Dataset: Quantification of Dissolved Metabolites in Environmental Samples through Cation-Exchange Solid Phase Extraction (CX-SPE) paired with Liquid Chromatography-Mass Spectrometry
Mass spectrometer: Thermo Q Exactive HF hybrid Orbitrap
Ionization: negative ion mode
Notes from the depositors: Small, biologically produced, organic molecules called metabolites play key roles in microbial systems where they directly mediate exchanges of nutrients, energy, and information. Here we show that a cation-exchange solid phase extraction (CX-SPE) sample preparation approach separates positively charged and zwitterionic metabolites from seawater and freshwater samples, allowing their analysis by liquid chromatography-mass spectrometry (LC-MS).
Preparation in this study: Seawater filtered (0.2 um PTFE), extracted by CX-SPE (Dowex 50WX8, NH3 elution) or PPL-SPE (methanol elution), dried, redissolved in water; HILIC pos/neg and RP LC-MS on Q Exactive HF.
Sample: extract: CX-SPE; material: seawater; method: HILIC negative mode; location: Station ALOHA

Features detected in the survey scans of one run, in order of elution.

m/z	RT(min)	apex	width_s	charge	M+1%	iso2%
329.125	11.50	4.5e4	26	-	-	-
114.935	11.52	1.0e5	6	-	-	-
65.997	11.55	1.9e5	7	-	-	-
202.073	11.55	1.3e5	5	-	-	-
135.067	11.55	1.1e5	8	-	-	-
69.008	11.55	1.1e5	5	-	-	-
196.001	11.55	1.0e5	15	-	-	-
94.004	11.55	8.0e4	8	-	-	-
76.003	11.55	7.6e4	12	-	-	-
212.133	11.55	6.6e4	13	-	-	-
137.046	11.55	5.5e4	12	-	-	-
395.005	11.55	4.5e4	19	-	-	-
94.040	11.55	4.5e4	11	-	-	-
104.034	11.60	2.8e5	16	-	-	-
114.935	11.60	1.1e5	9	-	-	-
268.902	11.61	4.8e4	6	-	-	-
227.163	11.63	5.6e4	49	-	-	-
61.006	11.63	5.3e4	23	-	-	-
94.962	11.63	4.6e4	91	-	-	-
61.004	11.66	4.6e4	12	-	-	-
151.051	11.74	5.0e4	14	-	-	-
76.987	11.78	6.3e4	14	-	-	-
161.045	11.79	1.8e5	63	-	-	-
114.935	11.79	1.0e5	8	-	-	-
329.125	11.79	5.5e4	23	-	-	-
152.997	11.79	4.8e4	23	-	-	-
66.009	11.81	2.6e5	14	-	-	-
102.055	11.81	1.3e5	16	-	-	-
191.056	11.81	9.5e4	27	-	-	-
119.060	11.81	8.6e4	7	-	-	-
196.063	11.81	7.3e4	17	-	-	-
76.003	11.81	7.2e4	11	-	-	-
135.030	11.81	6.7e4	6	-	-	-
146.054	11.81	5.6e4	22	-	-	-
82.960	11.81	4.5e4	24	-	-	-
134.972	11.86	5.5e4	55	-	-	-
61.115	11.87	1.7e5	23	-	-	-
168.027	11.87	5.8e4	13	-	-	-
174.954	11.89	3.8e5	160	-	-	-
115.075	11.89	1.5e5	39	-	-	-
128.034	11.89	1.3e5	18	-	-	-
195.030	11.89	1.0e5	11	-	-	-
151.039	11.89	4.8e4	34	-	-	-
155.946	11.90	2.2e5	180	-	-	-
233.155	11.90	5.5e4	16	-	-	-
84.990	11.92	5.0e4	43	-	-	-
61.996	11.94	3.5e5	144	-	-	-
155.017	11.94	4.6e4	9	-	-	-
207.992	11.97	1.2e5	13	-	-	-
257.939	11.97	4.7e4	16	-	-	-
90.009	11.99	2.8e5	4	-	-	-
116.024	11.99	1.5e5	5	-	-	-
89.013	11.99	1.4e5	4	-	-	-
158.046	11.99	9.5e4	6	-	-	-
115.029	11.99	6.5e4	15	-	-	-
155.035	11.99	5.6e4	12	-	-	-
199.062	11.99	5.5e4	33	-	-	-
176.046	11.99	5.3e4	11	-	-	-
237.090	11.99	5.2e4	47	-	-	-
197.083	11.99	4.4e4	7	-	-	-
160.062	11.99	4.4e4	12	-	-	-
341.109	12.00	1.0e5	42	-	-	-
61.027	12.00	6.7e4	9	-	-	-
234.922	12.02	9.0e4	46	-	-	-
212.132	12.02	7.2e4	60	-	-	-
95.984	12.02	5.2e4	4	-	-	-
292.892	12.03	1.3e5	53	-	-	-
313.931	12.03	8.3e4	33	-	-	-
300.905	12.03	6.9e4	55	-	-	-
131.082	12.03	4.9e4	14	-	-	-
256.915	12.05	6.0e4	15	-	-	-
211.486	12.05	4.4e4	23	-	-	-
61.036	12.07	6.1e4	24	-	-	-
61.115	12.08	1.2e5	6	-	-	-
132.029	12.10	2.7e5	18	-	-	-
234.932	12.12	9.9e4	61	-	-	-
84.027	12.12	4.7e4	15	-	-	-
110.071	12.13	5.1e4	38	-	-	-
61.002	12.20	1.0e5	5	-	-	-
322.887	12.20	7.2e4	62	-	-	-
216.922	12.20	5.1e4	51	-	-	-
184.020	12.21	1.4e5	9	-	-	-
199.018	12.23	2.7e5	13	-	-	-
194.906	12.23	2.6e5	15	-	-	-
122.035	12.23	2.4e5	6	-	-	-
114.506	12.23	5.7e4	10	-	-	-
134.894	12.23	5.1e4	7	-	-	-
195.906	12.23	4.7e4	11	-	-	-
153.030	12.23	4.6e4	29	-	-	-
151.051	12.23	4.6e4	22	-	-	-
61.017	12.25	1.1e5	19	-	-	-
117.928	12.25	5.8e4	12	-	-	-
137.024	12.25	4.9e4	31	-	-	-
145.967	12.27	5.5e4	13	-	-	-
111.970	12.27	5.3e4	8	-	-	-
169.051	12.28	4.8e4	10	-	-	-
125.899	12.30	8.4e4	28	-	-	-
124.051	12.31	1.8e5	17	-	-	-
141.030	12.31	4.5e4	18	-	-	-
176.082	12.33	5.2e4	17	-	-	-
193.014	12.35	1.5e5	12	-	-	-
137.002	12.35	8.5e4	10	-	-	-
61.027	12.35	8.2e4	22	-	-	-
181.014	12.37	3.6e5	13	-	-	-
159.029	12.37	1.6e5	15	-	-	-
210.059	12.37	1.6e5	25	-	-	-
377.984	12.37	8.0e4	21	-	-	-
176.997	12.37	7.0e4	11	-	-	-
149.024	12.37	6.4e4	14	-	-	-
78.958	12.37	5.8e4	23	-	-	-
428.851	12.37	4.9e4	21	-	-	-
61.996	12.38	3.3e5	19	-	-	-
101.023	12.38	9.1e4	65	-	-	-
212.018	12.38	7.1e4	42	-	-	-
116.959	12.38	6.8e4	177	-	-	-
195.992	12.38	6.0e4	13	-	-	-
92.927	12.38	4.6e4	47	-	-	-
269.013	12.40	4.8e4	12	-	-	-
246.898	12.40	4.4e4	12	-	-	-
113.023	12.41	4.5e4	40	-	-	-
214.080	12.43	2.6e5	130	-	-	-
119.946	12.43	7.7e4	45	-	-	-
61.003	12.43	6.2e4	39	-	-	-
141.000	12.45	1.4e5	85	-	-	-
146.965	12.46	1.9e5	115	-	-	-
61.115	12.48	1.7e5	12	-	-	-
166.014	12.48	9.2e4	15	-	-	-
211.279	12.48	5.0e4	27	-	-	-
189.040	12.53	7.0e4	81	-	-	-
61.027	12.55	5.8e4	14	-	-	-
227.163	12.55	4.9e4	16	-	-	-
242.997	12.56	1.5e5	11	-	-	-
120.994	12.56	6.5e4	12	-	-	-
227.002	12.56	5.7e4	13	-	-	-
158.035	12.56	5.5e4	25	-	-	-
122.024	12.56	4.8e4	25	-	-	-
169.051	12.56	4.6e4	22	-	-	-
114.935	12.58	9.3e4	21	-	-	-
202.018	12.60	1.1e5	23	-	-	-
61.996	12.61	3.1e5	80	-	-	-
227.166	12.65	4.8e4	6	-	-	-
122.035	12.66	3.8e5	32	-	-	-
90.009	12.66	2.4e5	12	-	-	-
121.040	12.66	1.7e5	31	-	-	-
93.008	12.66	1.7e5	11	-	-	-
149.046	12.66	1.7e5	16	-	-	-
172.062	12.66	1.5e5	20	-	-	-
202.073	12.66	1.5e5	16	-	-	-
156.056	12.66	7.9e4	13	-	-	-
76.003	12.66	7.0e4	14	-	-	-
196.063	12.66	6.8e4	10	-	-	-
76.987	12.66	6.5e4	9	-	-	-
243.100	12.66	6.4e4	30	-	-	-
587.061	12.66	5.5e4	9	-	-	-
241.084	12.66	5.4e4	5	-	-	-
211.074	12.66	5.0e4	56	-	-	-
126.030	12.66	4.9e4	29	-	-	-
224.094	12.66	4.9e4	27	-	-	-
199.073	12.66	4.9e4	57	-	-	-
188.094	12.66	4.7e4	26	-	-	-
255.100	12.66	4.6e4	20	-	-	-
240.089	12.66	4.5e4	9	-	-	-
503.078	12.66	4.4e4	11	-	-	-
375.132	12.68	3.0e5	12	-	-	-
416.145	12.68	2.9e5	10	-	-	-
391.123	12.68	1.3e5	10	-	-	-
481.096	12.68	1.0e5	11	-	-	-
397.114	12.68	1.0e5	9	-	-	-
355.154	12.68	8.6e4	10	-	-	-
212.131	12.68	6.7e4	14	-	-	-
399.155	12.68	6.7e4	11	-	-	-
226.995	12.68	4.9e4	25	-	-	-
157.086	12.68	4.6e4	129	-	-	-
193.035	12.68	4.4e4	103	-	-	-
177.040	12.69	1.2e5	50	-	-	-
188.057	12.69	8.3e4	13	-	-	-
415.142	12.69	5.1e4	10	-	-	-
388.123	12.71	6.3e4	10	-	-	-
155.036	12.71	4.9e4	23	-	-	-
176.046	12.71	4.8e4	26	-	-	-
61.036	12.73	6.2e4	27	-	-	-
139.937	12.73	4.5e4	7	-	-	-
95.975	12.74	5.8e4	48	-	-	-
61.027	12.76	6.6e4	16	-	-	-
102.027	12.77	1.3e5	12	-	-	-
227.163	12.77	5.6e4	17	-	-	-
120.037	12.79	1.2e5	12	-	-	-
129.018	12.79	6.5e4	17	-	-	-
170.009	12.79	6.1e4	12	-	-	-
228.981	12.79	5.5e4	12	-	-	-
175.024	12.81	1.2e5	42	-	-	-
192.998	12.81	8.6e4	14	-	-	-
143.026	12.81	6.7e4	9	-	-	-
61.005	12.81	4.4e4	18	-	-	-
61.017	12.82	1.4e5	9	-	-	-
94.004	12.82	5.8e4	32	-	-	-
198.004	12.84	4.6e4	17	-	-	-
61.115	12.86	1.6e5	17	-	-	-
61.998	12.86	7.1e4	45	-	-	-
205.504	12.87	6.1e4	12	-	-	-
